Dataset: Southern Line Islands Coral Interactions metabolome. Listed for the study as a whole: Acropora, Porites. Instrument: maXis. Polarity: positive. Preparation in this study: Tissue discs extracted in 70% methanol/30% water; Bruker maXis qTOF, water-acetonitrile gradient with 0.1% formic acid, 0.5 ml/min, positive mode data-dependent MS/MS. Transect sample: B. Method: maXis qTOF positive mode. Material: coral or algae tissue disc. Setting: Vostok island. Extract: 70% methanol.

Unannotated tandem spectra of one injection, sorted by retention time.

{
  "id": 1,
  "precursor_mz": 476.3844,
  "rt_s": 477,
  "mz_values": [95.0947,108.0966,151.0700,175.1272,175.1737,194.1498,207.0829,209.1215,221.1723,249.2046,282.2134,305.2686,343.2253,344.2294,361.2391,365.7672,372.2211,376.2759,385.7244,396.2682,474.3344,476.3878],
  "intensity_values": [13,10,10,11,9,10,10,9,15,11,9,17,100,28,21,9,10,14,9,9,15,12]
}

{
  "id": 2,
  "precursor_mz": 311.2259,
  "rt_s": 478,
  "mz_values": [95.1005,105.0759,110.9881,111.0929,133.1133,135.0557,143.0950,146.0877,150.1247,157.0659,161.1105,162.1149,163.1531,168.1614,178.0756,182.1358,197.0338,205.1397,257.1715,301.0419,306.2027,308.2437],
  "intensity_values": [23,34,34,23,24,100,29,46,23,27,39,31,27,31,24,30,29,24,26,26,33,23]
}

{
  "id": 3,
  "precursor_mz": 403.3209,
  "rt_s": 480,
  "mz_values": [105.0779,121.0759,122.1138,125.0723,133.0788,136.0876,137.0622,137.1135,153.0705,157.0609,165.0322,172.9128,181.0629,259.2153,328.2538,329.2499,332.2508,343.2274,344.2149,361.2322,385.3124,387.2779],
  "intensity_values": [34,29,32,28,31,28,32,30,29,29,31,37,29,48,29,30,33,100,53,29,33,32]
}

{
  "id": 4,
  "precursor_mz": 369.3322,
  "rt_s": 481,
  "mz_values": [95.0947,109.1047,127.0344,131.1069,134.0980,149.1338,159.1307,164.0391,165.1345,175.0446,183.0853,191.0505,213.1155,217.2000,233.1136,271.1228,281.2044,317.2441,325.2782,327.2449,361.2356,369.3284],
  "intensity_values": [35,39,35,37,41,43,48,36,35,35,40,41,38,40,35,35,52,41,36,59,36,100]
}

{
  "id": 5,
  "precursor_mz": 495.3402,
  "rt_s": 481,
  "mz_values": [95.0927,132.0155,135.1280,155.1932,156.0846,165.0639,167.0983,183.0895,192.1057,197.0589,208.0923,212.1547,221.1752,227.1142,287.2345,334.2493,349.2130,357.1129,366.3574,382.1986,464.3423,493.3346],
  "intensity_values": [70,62,63,79,62,66,65,86,73,68,68,61,63,76,72,65,65,82,75,68,62,100]
}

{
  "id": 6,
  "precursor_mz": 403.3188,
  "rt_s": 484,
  "mz_values": [91.0641,107.0520,121.1074,123.0901,132.1116,133.0972,149.1508,155.0816,173.0228,179.0784,181.0977,181.1377,197.0980,197.1316,315.2937,320.0724,343.2342,361.2581,384.7477,385.3030,401.2986,401.3320],
  "intensity_values": [48,57,46,40,44,48,45,40,41,42,49,41,45,41,46,44,47,40,44,100,66,83]
}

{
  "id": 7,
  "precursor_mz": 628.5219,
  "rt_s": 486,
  "mz_values": [109.1109,121.1151,177.1754,181.1387,186.1331,223.1838,237.1787,252.7602,290.1938,291.2458,305.2708,306.2801,319.2646,320.2255,324.2545,327.2464,328.2440,335.2486,343.2246,344.2263,345.2570,361.2408],
  "intensity_values": [10,17,13,14,12,11,9,9,11,10,44,11,10,10,14,39,14,12,100,29,10,21]
}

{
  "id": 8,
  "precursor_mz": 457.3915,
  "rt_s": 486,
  "mz_values": [97.0750,115.9470,156.0995,174.9446,175.0420,181.1084,189.0721,192.1967,219.1905,223.1362,230.0604,247.2057,294.2291,343.2238,343.2475,344.2258,381.1953,401.3322,409.1818,428.1595,455.3677,457.3954],
  "intensity_values": [14,16,14,14,13,15,13,14,13,17,19,17,17,28,16,16,13,15,18,13,21,100]
}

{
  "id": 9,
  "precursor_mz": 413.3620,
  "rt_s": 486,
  "mz_values": [70.8971,87.0969,113.0038,121.1173,138.1199,146.9204,153.0659,169.1773,179.1210,187.0576,193.0642,214.9792,236.8421,237.0842,240.9986,241.1284,275.1493,304.1790,344.2170,361.2322,411.1651,413.3597],
  "intensity_values": [6,6,6,6,6,5,12,7,5,5,5,5,6,5,6,6,6,6,7,6,5,100]
}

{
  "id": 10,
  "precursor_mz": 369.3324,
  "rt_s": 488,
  "mz_values": [111.9716,113.0018,121.1192,123.0879,124.1258,141.1422,149.1484,152.9621,195.1524,207.0227,219.0903,254.1830,255.1169,268.3214,275.1658,278.1491,296.1408,299.2161,311.2037,323.2460,327.2394,369.3320],
  "intensity_values": [14,18,14,14,14,15,15,16,13,17,16,17,13,14,17,19,15,13,17,15,13,100]
}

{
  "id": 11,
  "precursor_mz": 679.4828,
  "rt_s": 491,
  "mz_values": [123.0902,172.1076,213.1532,224.1245,261.1668,290.1328,298.1686,304.2588,309.2929,325.3069,361.1490,376.3531,431.2871,489.3279,514.7017,517.3151,582.3198,593.3856,621.4338,661.5734,677.4927,679.4845],
  "intensity_values": [15,13,12,13,12,13,12,13,13,27,12,19,13,17,13,13,14,14,14,13,14,100]
}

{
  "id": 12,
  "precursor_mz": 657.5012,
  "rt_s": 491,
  "mz_values": [109.1130,159.0905,219.2003,268.1547,277.2101,293.1717,297.7151,299.1730,323.2091,344.2170,347.2852,351.1611,376.3579,383.3006,411.2741,433.2228,471.2830,490.2794,527.3538,534.5141,547.3091,553.0283],
  "intensity_values": [58,45,65,84,46,50,49,44,100,44,44,55,51,55,44,85,69,50,93,44,49,45]
}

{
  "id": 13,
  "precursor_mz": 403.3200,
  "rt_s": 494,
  "mz_values": [125.1057,137.1438,151.1630,152.1288,157.1358,171.0959,193.9059,263.1106,263.1881,273.1817,281.2417,300.0240,313.2048,337.2363,344.3019,346.2474,349.3209,360.0869,360.3702,385.3061,400.4144,401.2859],
  "intensity_values": [55,56,66,55,73,58,55,62,57,62,55,55,69,56,70,62,62,69,58,100,57,62]
}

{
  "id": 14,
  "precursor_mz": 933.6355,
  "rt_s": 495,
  "mz_values": [301.2354,305.1935,336.8672,353.2642,376.3374,385.2984,405.2215,420.8557,423.2963,427.2786,430.9648,431.3698,519.3770,553.3072,554.3021,569.2637,570.2906,576.4412,613.9689,619.4804,662.4902,714.9147],
  "intensity_values": [25,29,29,25,27,26,33,37,27,30,26,26,26,100,56,29,39,59,29,28,29,34]
}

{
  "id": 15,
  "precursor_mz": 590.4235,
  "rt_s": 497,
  "mz_values": [111.1307,174.1294,188.1590,236.0831,240.9368,264.1610,266.1348,277.1636,277.2133,278.2085,279.1391,280.1801,307.2904,373.3356,437.9013,448.9033,512.4057,529.3907,530.3969,540.8279,588.3965,590.4263],
  "intensity_values": [31,31,36,34,35,33,31,62,39,69,75,33,32,35,34,35,35,34,41,34,37,100]
}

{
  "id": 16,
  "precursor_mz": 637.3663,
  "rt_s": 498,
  "mz_values": [113.1203,164.9351,189.1076,211.0863,226.9742,230.1842,250.1990,301.2388,322.2590,323.1744,340.2696,348.2094,393.1230,396.4030,449.4306,525.2305,526.2180,581.2969,582.2937,635.0185,635.4485,637.3754],
  "intensity_values": [32,27,26,27,41,27,27,27,27,40,35,26,79,31,29,36,34,83,44,29,66,100]
}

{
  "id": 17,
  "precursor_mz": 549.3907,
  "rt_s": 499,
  "mz_values": [117.1030,119.0973,163.1658,165.1422,193.1057,215.0288,225.0954,226.9703,235.1527,258.1876,283.1772,300.6794,323.1601,335.2519,353.0846,377.2300,378.2624,396.2722,437.2528,489.3660,546.4015,547.3720],
  "intensity_values": [34,29,28,43,30,34,47,27,100,34,27,39,27,51,29,44,54,36,41,29,43,31]
}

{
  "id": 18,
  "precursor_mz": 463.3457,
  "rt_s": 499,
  "mz_values": [107.0582,141.0061,153.0680,193.1029,194.1190,198.0465,199.0141,227.0033,281.1377,307.2245,327.1620,361.3079,375.2957,383.3474,389.2154,403.3165,461.2650,461.3187,461.3828,461.4085,461.4474,463.3441],
  "intensity_values": [35,47,34,38,35,45,38,50,38,41,39,37,39,37,40,39,39,100,47,39,40,56]
}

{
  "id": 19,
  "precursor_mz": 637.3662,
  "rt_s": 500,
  "mz_values": [95.0927,150.8230,175.1526,186.1440,199.1741,237.1761,251.1508,312.2404,319.2859,351.2842,360.1851,363.2894,416.3069,463.2759,476.2731,525.2338,525.2953,580.7214,581.2961,582.3031,583.3000,635.4262],
  "intensity_values": [27,25,29,27,27,30,47,28,27,28,29,27,28,25,28,50,29,26,83,100,41,34]
}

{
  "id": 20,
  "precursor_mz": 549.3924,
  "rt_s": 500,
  "mz_values": [104.1164,121.0735,130.1673,151.1239,207.0829,214.1599,225.0950,233.1744,277.1636,277.1872,304.1841,314.2484,355.9028,377.2274,419.2669,437.2602,461.2678,484.4028,490.3782,546.4346,547.4481,549.3875],
  "intensity_values": [26,23,28,25,26,33,27,23,24,24,43,25,25,52,29,27,25,26,32,34,26,100]
}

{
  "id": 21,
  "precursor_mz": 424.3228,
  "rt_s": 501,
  "mz_values": [109.1088,121.1129,123.0911,150.0711,166.1336,169.1074,171.1376,173.0961,219.1610,222.9222,236.1442,261.9850,264.2872,266.2128,268.9869,313.2330,331.2425,339.2570,363.2894,373.2933,421.3907,422.2820],
  "intensity_values": [64,69,61,82,61,68,68,62,61,61,60,75,65,60,61,78,100,83,61,61,64,62]
}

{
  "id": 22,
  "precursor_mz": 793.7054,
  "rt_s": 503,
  "mz_values": [150.1037,200.1332,221.1976,222.2066,223.2047,236.1783,250.1994,266.1999,286.3345,297.0903,362.3340,383.2266,408.3355,408.3505,408.3584,418.3481,462.2430,553.3092,568.2271,638.2981,655.4288,730.5341],
  "intensity_values": [28,25,100,27,27,43,77,52,26,24,39,25,60,29,48,24,25,39,30,24,25,25]
}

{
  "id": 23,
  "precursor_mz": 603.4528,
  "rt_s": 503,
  "mz_values": [118.1348,136.0644,246.1736,279.2353,289.1842,306.2968,309.1949,332.2399,335.2654,350.2627,361.2371,389.3410,394.3687,409.3100,487.3837,491.3160,519.1411,521.4440,543.4309,586.3132,601.5212,603.4596],
  "intensity_values": [27,32,25,29,26,26,32,26,26,28,34,26,26,41,27,33,27,48,35,26,33,100]
}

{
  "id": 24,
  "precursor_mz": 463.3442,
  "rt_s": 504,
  "mz_values": [163.1302,181.1111,185.1419,188.1618,234.1633,259.1672,279.1887,282.8959,309.2090,338.7439,351.2143,352.2538,373.3773,374.3709,376.1986,400.4037,422.1552,443.3905,453.2660,461.3254,461.4092,463.3376],
  "intensity_values": [27,27,27,27,29,26,45,31,27,27,52,34,36,39,27,27,27,58,28,29,53,100]
}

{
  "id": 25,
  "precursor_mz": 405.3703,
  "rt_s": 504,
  "mz_values": [95.0935,114.9269,134.1003,136.0841,148.1184,150.1007,164.1156,178.1347,192.1565,213.1939,221.1953,236.1981,250.1998,251.2183,266.1956,267.1196,275.1955,298.2545,335.2034,368.3030,403.3069,403.3628],
  "intensity_values": [36,25,26,48,31,25,27,72,32,29,30,29,100,26,31,38,25,25,38,29,68,58]
}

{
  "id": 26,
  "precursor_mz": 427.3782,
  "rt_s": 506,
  "mz_values": [97.1299,113.0124,121.0078,135.0655,137.0809,162.1073,165.0655,165.1780,179.0571,183.1149,185.1460,214.0289,237.1271,251.2025,267.1977,271.1425,291.1847,312.1454,329.0224,331.2466,367.2457,427.3761],
  "intensity_values": [30,31,27,48,23,30,39,29,24,24,27,29,24,28,23,28,29,28,29,27,30,100]
}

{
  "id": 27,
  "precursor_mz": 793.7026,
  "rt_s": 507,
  "mz_values": [150.0996,206.1696,220.1867,221.1949,222.1992,235.2077,236.1843,237.1927,248.1829,250.1992,266.1951,267.1997,362.3379,363.3388,405.3332,405.3706,406.3351,407.3280,408.3484,409.3533,665.3622,791.6275],
  "intensity_values": [7,15,25,100,13,8,26,9,11,84,47,11,15,14,6,8,12,8,19,18,6,7]
}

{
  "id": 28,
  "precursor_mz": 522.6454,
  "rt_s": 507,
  "mz_values": [123.0998,167.1254,194.0583,194.1360,207.0857,247.1056,250.1990,278.1985,288.9541,305.2735,331.3408,359.7697,362.2961,386.1115,411.2297,461.3319,483.3012,519.3987,519.4454,520.3500,520.4391,522.6471],
  "intensity_values": [17,20,21,16,14,14,17,14,14,16,16,15,15,15,23,16,16,19,18,15,15,100]
}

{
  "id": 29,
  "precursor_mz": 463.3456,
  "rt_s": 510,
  "mz_values": [95.0927,131.0978,146.0796,149.1168,180.0519,191.1248,217.2235,295.2307,306.2297,307.1486,313.2342,319.2957,339.7264,351.2050,373.7896,405.2536,431.3078,443.3951,461.2978,461.3581,461.4046,463.3465],
  "intensity_values": [29,30,36,38,32,47,42,33,35,29,32,31,32,56,33,40,31,30,41,66,61,100]
}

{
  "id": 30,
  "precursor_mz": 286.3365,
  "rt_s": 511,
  "mz_values": [99.0856,102.0990,103.1018,105.0750,107.0911,109.1068,117.0793,118.1024,131.0545,131.0931,141.0807,157.1133,161.1508,177.0439,180.1481,201.0889,212.1635,217.0621,227.0692,261.1223,271.1917,284.3217],
  "intensity_values": [32,42,26,36,30,26,41,27,26,27,33,30,28,26,32,26,32,32,32,28,28,100]
}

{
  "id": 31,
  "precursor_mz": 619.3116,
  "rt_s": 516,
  "mz_values": [135.0609,232.1665,301.2423,308.2678,320.1841,339.2539,341.2911,343.2539,375.3266,379.1190,410.0359,437.9097,461.5372,485.4258,563.4070,563.4734,587.2960,587.5208,603.4365,616.7439,617.5159,619.3175],
  "intensity_values": [14,14,18,13,13,17,14,14,14,13,15,15,17,13,19,15,17,15,13,14,22,100]
}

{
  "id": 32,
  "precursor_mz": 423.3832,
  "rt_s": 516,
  "mz_values": [111.0573,113.0695,123.1233,132.1002,134.1118,140.1531,151.1615,165.1704,169.0609,181.0093,181.1754,191.0918,196.1184,221.0776,230.1902,234.2577,250.2224,255.1550,333.2493,381.2614,417.1928,421.3208],
  "intensity_values": [71,58,60,65,72,60,93,60,57,61,69,75,68,56,63,79,57,74,61,63,76,100]
}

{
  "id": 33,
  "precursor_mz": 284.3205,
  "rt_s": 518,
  "mz_values": [86.8888,102.0998,107.0914,109.1047,111.0992,111.1286,116.1159,117.1180,125.1124,130.1315,131.1366,135.1303,139.0900,139.1253,173.1956,186.1033,186.1961,200.2290,214.2350,238.2779,240.2946,284.3200],
  "intensity_values": [18,47,21,12,12,13,37,14,12,16,13,19,14,14,12,13,14,12,12,12,12,100]
}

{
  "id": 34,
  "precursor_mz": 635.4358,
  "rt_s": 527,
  "mz_values": [144.1160,158.9826,177.1074,185.8102,206.1016,226.9725,233.1836,251.1113,288.1799,303.2494,359.6716,362.8912,363.2553,431.4236,437.3768,575.3575,575.4032,621.3347,632.4827,632.5332,633.4853,635.4409],
  "intensity_values": [27,20,21,22,26,26,21,68,23,21,21,21,21,22,24,39,53,21,23,21,46,100]
}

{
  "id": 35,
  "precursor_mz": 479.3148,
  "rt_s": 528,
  "mz_values": [121.1129,137.1449,164.1258,171.1142,172.0920,189.1433,191.1249,193.1361,256.2882,266.1739,266.2031,318.1844,322.0483,333.3184,337.2254,343.2576,365.2231,409.3591,413.3597,442.3947,477.2314,479.3200],
  "intensity_values": [27,29,29,25,27,23,25,23,25,25,24,25,28,24,25,24,25,23,24,28,26,100]
}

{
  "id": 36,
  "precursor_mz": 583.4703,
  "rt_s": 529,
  "mz_values": [107.9435,109.1192,122.1072,129.0841,135.0863,145.1148,161.1458,169.1282,172.1416,175.1527,183.1348,184.1318,253.1748,256.2818,261.1803,291.2298,352.2773,379.3051,495.2369,507.2240,581.4521,581.4988],
  "intensity_values": [53,51,51,62,52,81,55,59,63,53,53,100,53,61,51,57,52,55,52,58,70,56]
}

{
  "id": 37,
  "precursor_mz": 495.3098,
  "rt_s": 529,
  "mz_values": [111.0971,121.1041,125.1124,158.9802,177.1737,193.0947,225.1627,232.1574,238.2765,258.2325,271.9232,301.1594,410.3342,426.2096,439.2381,455.3661,478.5478,493.2545,493.3201,493.3572,493.3804,495.3076],
  "intensity_values": [21,18,18,16,16,17,16,18,17,23,18,15,18,15,15,16,26,16,23,21,17,100]
}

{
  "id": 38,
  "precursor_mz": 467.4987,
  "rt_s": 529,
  "mz_values": [136.1317,137.0739,138.0872,161.1432,163.1574,172.1300,173.1590,180.1922,223.1512,225.0970,242.3059,280.3192,329.2102,336.4108,345.2592,406.4804,421.9385,432.4589,449.4901,450.4855,451.4734,465.3539],
  "intensity_values": [23,24,21,24,30,21,27,35,24,24,27,50,24,27,21,39,21,39,100,41,50,23]
}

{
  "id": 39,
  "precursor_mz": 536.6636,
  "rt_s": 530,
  "mz_values": [104.1171,127.1646,128.9801,159.1081,165.1039,193.0690,193.1017,202.1516,205.1380,268.0284,286.3446,294.1575,299.3384,305.3152,322.2341,353.3316,475.3528,495.3073,496.3123,501.4666,534.3117,536.6603],
  "intensity_values": [18,17,20,21,21,30,18,17,18,20,26,19,17,18,19,18,21,36,31,17,17,100]
}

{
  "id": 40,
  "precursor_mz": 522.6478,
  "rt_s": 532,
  "mz_values": [107.9807,132.1094,133.0766,175.1711,180.0760,193.1031,197.0981,238.2073,268.3377,268.9674,297.1624,320.2042,346.7958,347.3409,373.3126,377.1761,402.4257,435.2646,454.4534,519.3408,520.4674,522.6494],
  "intensity_values": [5,6,6,6,5,5,5,7,7,6,5,5,7,6,9,5,5,5,5,7,8,100]
}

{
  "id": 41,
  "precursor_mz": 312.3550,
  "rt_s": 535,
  "mz_values": [95.0927,96.9829,97.0711,109.1068,121.1041,123.0880,132.1094,135.0887,135.1280,144.1446,173.8485,175.9676,182.9938,187.1284,194.0972,211.2020,221.1723,270.3009,271.2868,279.1489,310.3265,312.3525],
  "intensity_values": [26,19,21,31,11,19,25,24,29,18,11,29,8,7,25,26,14,14,22,18,20,100]
}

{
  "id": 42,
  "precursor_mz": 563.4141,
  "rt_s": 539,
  "mz_values": [151.0878,153.1493,179.0891,197.0988,207.1497,226.9730,235.1501,239.1133,257.1237,363.2819,391.2508,448.3005,451.2744,452.3004,503.3815,504.3772,529.3268,560.4514,560.4933,561.3140,561.4531,563.4150],
  "intensity_values": [17,11,14,39,13,11,12,16,13,11,18,15,14,13,29,12,11,16,21,11,24,100]
}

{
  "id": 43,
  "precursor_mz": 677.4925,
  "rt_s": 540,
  "mz_values": [117.0987,149.1460,158.9776,179.1610,205.1030,291.8679,293.1615,353.2306,371.2043,379.2742,383.4371,388.8896,427.2952,437.4434,473.3240,635.4651,643.0019,656.6832,670.5066,673.5367,675.4655,677.4900],
  "intensity_values": [32,29,31,34,39,39,34,32,29,31,33,31,44,32,31,40,32,31,29,34,40,100]
}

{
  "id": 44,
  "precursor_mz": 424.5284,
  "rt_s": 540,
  "mz_values": [50.0402,96.9280,103.0132,105.0759,108.0987,109.1109,142.0944,162.1732,163.1557,170.0691,175.1618,179.1956,191.0286,219.0550,220.9652,223.1809,233.2079,247.1526,263.1527,269.2547,329.1958,367.2534],
  "intensity_values": [76,63,62,61,62,100,66,61,65,55,66,69,59,57,59,58,55,58,58,58,70,66]
}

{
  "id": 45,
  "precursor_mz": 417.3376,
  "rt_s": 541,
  "mz_values": [55.0866,123.1321,135.1280,155.0420,163.0972,165.0579,177.0677,187.0413,194.1360,242.9369,249.1970,277.1998,287.1603,295.2099,329.3006,372.3211,385.3068,386.3385,387.3015,407.1672,415.3108,415.3420],
  "intensity_values": [68,72,52,64,57,59,59,65,57,55,56,56,55,59,59,53,99,67,49,67,100,56]
}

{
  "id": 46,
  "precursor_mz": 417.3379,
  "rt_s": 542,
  "mz_values": [116.0628,123.1233,133.1156,140.1649,151.0529,159.1006,169.0402,176.1525,209.0295,211.0144,252.1246,275.2385,317.2797,320.3788,331.2286,360.2155,363.3123,364.3183,374.3479,375.8166,385.3040,415.3162],
  "intensity_values": [100,62,69,58,54,64,50,64,50,56,55,59,56,54,58,53,51,53,63,58,78,58]
}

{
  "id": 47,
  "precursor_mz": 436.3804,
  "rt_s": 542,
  "mz_values": [99.0540,109.1109,121.1107,140.1013,149.1446,150.1175,152.1558,164.1233,180.1214,183.0773,192.1536,218.9077,219.1640,233.1441,235.2032,267.1620,278.2289,294.2224,309.1950,381.3664,389.3412,434.3255],
  "intensity_values": [83,70,72,61,77,64,64,66,66,66,70,62,78,83,64,64,70,62,75,70,73,100]
}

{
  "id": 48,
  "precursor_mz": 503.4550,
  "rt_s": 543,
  "mz_values": [103.8756,132.1300,193.1057,193.2164,214.1078,216.9537,237.1272,241.1226,293.1888,349.2243,358.3102,361.2778,401.3364,403.2487,441.4518,442.4526,458.4525,485.4415,490.0636,501.4351,501.5112,503.4484],
  "intensity_values": [31,36,31,28,29,27,43,29,28,26,26,26,28,29,44,35,26,38,33,90,27,100]
}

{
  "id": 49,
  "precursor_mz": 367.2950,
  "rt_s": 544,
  "mz_values": [93.0810,95.0908,119.0952,121.1107,123.1299,147.0242,156.9039,162.1403,179.1583,183.0153,209.1245,219.1994,253.1623,263.1430,268.1584,324.3672,341.2140,341.2765,343.2687,345.3111,352.3844,359.2792],
  "intensity_values": [100,73,95,66,66,66,55,71,57,57,71,54,79,48,84,59,48,61,61,68,84,77]
}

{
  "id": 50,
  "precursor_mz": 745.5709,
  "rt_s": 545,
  "mz_values": [123.0571,168.1253,175.1132,292.1842,320.2933,362.3871,371.1966,371.2733,389.2665,390.2686,401.3364,477.3654,517.5099,613.4365,633.4948,663.5606,685.5339,686.5579,741.9027,743.5626,745.5659,745.5752],
  "intensity_values": [41,50,46,40,41,55,42,40,39,43,40,65,39,58,42,57,67,54,51,43,76,100]
}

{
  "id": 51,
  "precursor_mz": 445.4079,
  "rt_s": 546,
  "mz_values": [124.0549,164.9326,175.0526,176.9512,188.0963,207.1689,213.1214,263.2108,277.2002,282.0797,303.1559,333.1840,359.2737,361.3142,373.2204,389.2508,412.7549,419.2404,429.2353,443.3627,443.3941,445.4059],
  "intensity_values": [33,37,33,37,40,39,33,48,35,34,43,48,37,34,45,33,38,37,38,43,69,100]
}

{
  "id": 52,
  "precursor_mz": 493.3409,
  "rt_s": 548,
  "mz_values": [109.1081,125.0723,137.1392,147.9258,161.1559,180.1187,193.1030,193.2192,222.9045,223.1244,235.1482,250.1342,334.2166,351.3589,359.2905,368.7387,403.3366,413.3395,430.3825,483.5201,491.3290,491.3715],
  "intensity_values": [75,72,65,62,100,68,65,65,65,85,78,71,63,69,65,72,69,63,74,66,100,91]
}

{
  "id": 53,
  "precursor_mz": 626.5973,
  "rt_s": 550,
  "mz_values": [107.1006,109.1172,113.0886,182.1788,189.0365,220.9830,227.1683,234.1697,235.1534,239.1175,262.1674,267.2853,275.2253,283.2139,284.2172,322.2448,341.2140,359.2528,502.3942,515.2845,560.4503,626.5980],
  "intensity_values": [9,9,9,8,8,9,8,9,8,9,9,17,8,10,10,9,8,9,10,8,10,100]
}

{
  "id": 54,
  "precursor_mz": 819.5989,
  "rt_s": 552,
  "mz_values": [188.9599,211.0835,226.9710,278.9228,319.2113,340.3909,370.2500,413.3155,424.5183,427.1924,429.2815,430.2879,431.2869,431.3893,433.3373,433.4063,477.3487,478.3619,558.9092,560.4631,816.6599,817.5924],
  "intensity_values": [2,3,8,3,2,2,3,4,4,3,100,24,14,3,3,3,5,4,3,3,2,4]
}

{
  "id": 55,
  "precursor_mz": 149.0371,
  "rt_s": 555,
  "mz_values": [105.0514,106.9655,120.0856,121.0402,121.0998,122.0413,123.9840,133.0908,134.1034,135.1179,145.0878,146.0892],
  "intensity_values": [43,39,51,37,35,27,23,100,37,41,39,46]
}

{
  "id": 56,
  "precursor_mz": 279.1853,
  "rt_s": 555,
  "mz_values": [103.9933,112.0854,117.0126,121.0376,138.0685,149.0386,150.0414,150.1321,151.9987,158.1129,160.1996,161.0068,162.0136,179.9852,184.1318,197.0255,205.0001,205.1284,217.0567,217.1003,248.1957],
  "intensity_values": [7,7,34,53,32,100,70,26,46,52,32,38,41,37,29,47,58,28,47,30,14]
}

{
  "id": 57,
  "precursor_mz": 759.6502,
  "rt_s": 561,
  "mz_values": [184.0859,226.9720,229.1557,266.2648,284.9419,351.3589,365.3106,378.2980,391.3205,392.3207,394.3530,417.2864,422.3348,423.3329,424.3380,425.3965,427.0570,457.4669,688.5472,756.7378,757.5778,759.6511],
  "intensity_values": [27,47,21,21,26,20,25,21,62,26,29,25,62,24,24,22,21,21,22,32,67,100]
}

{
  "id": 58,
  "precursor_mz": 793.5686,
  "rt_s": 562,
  "mz_values": [109.1130,129.9654,133.9923,157.1279,158.9751,171.0804,195.1608,211.1240,226.9685,243.1417,283.2376,335.2910,338.3715,347.2115,382.4128,403.2811,431.3204,454.4520,482.5883,505.3475,529.4323,793.5682],
  "intensity_values": [7,9,8,9,7,8,8,8,14,7,7,7,12,8,7,12,8,7,9,7,8,100]
}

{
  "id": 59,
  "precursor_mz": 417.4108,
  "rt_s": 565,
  "mz_values": [127.1242,141.1044,149.0391,155.0247,157.1359,163.0845,172.1312,193.1058,217.0358,218.1457,247.1620,293.1616,309.1426,346.2698,355.1861,357.2222,357.2787,357.9713,360.2495,415.2954,415.3438,415.3878],
  "intensity_values": [66,70,58,69,69,76,100,56,56,62,70,69,70,80,58,70,77,59,58,56,56,76]
}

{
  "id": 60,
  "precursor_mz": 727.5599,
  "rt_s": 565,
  "mz_values": [116.0585,177.0995,207.2348,244.1888,261.1482,263.1442,273.2772,277.1837,312.3285,329.1345,361.2513,389.3362,391.3241,437.3228,558.5798,659.5428,685.5099,686.4870,686.5239,707.5259,724.5775,727.5639],
  "intensity_values": [39,36,33,33,35,38,32,39,33,37,54,47,100,40,33,46,65,46,41,38,93,55]
}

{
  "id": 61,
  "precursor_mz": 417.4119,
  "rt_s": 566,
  "mz_values": [116.0656,127.1242,149.1436,154.9974,155.0842,161.1180,189.1515,190.1383,193.1002,194.0751,207.1231,207.1510,263.1906,332.3344,351.1866,357.2125,363.2516,382.2649,401.3325,415.3087,415.3456,417.4126],
  "intensity_values": [71,67,79,56,71,61,65,68,58,65,59,73,77,64,67,85,77,67,70,58,74,100]
}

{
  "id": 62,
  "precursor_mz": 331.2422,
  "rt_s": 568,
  "mz_values": [119.1039,123.0571,159.0278,170.1159,185.1298,203.1207,203.2427,231.1668,247.9637,257.1498,268.2987,276.2169,290.2109,328.8637,329.2175,331.2415],
  "intensity_values": [31,27,21,19,23,18,14,18,11,21,23,25,20,14,14,100]
}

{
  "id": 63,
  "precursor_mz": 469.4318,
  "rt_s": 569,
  "mz_values": [84.1171,116.0658,135.0656,151.1631,172.1297,173.1381,184.9051,217.0974,232.1999,251.0733,279.1855,289.1539,307.1719,329.2898,335.2910,346.3698,399.3372,415.3289,467.3609,467.4095,467.8189,469.4338],
  "intensity_values": [4,8,4,4,6,4,4,4,4,4,4,4,4,4,5,4,6,4,7,3,4,100]
}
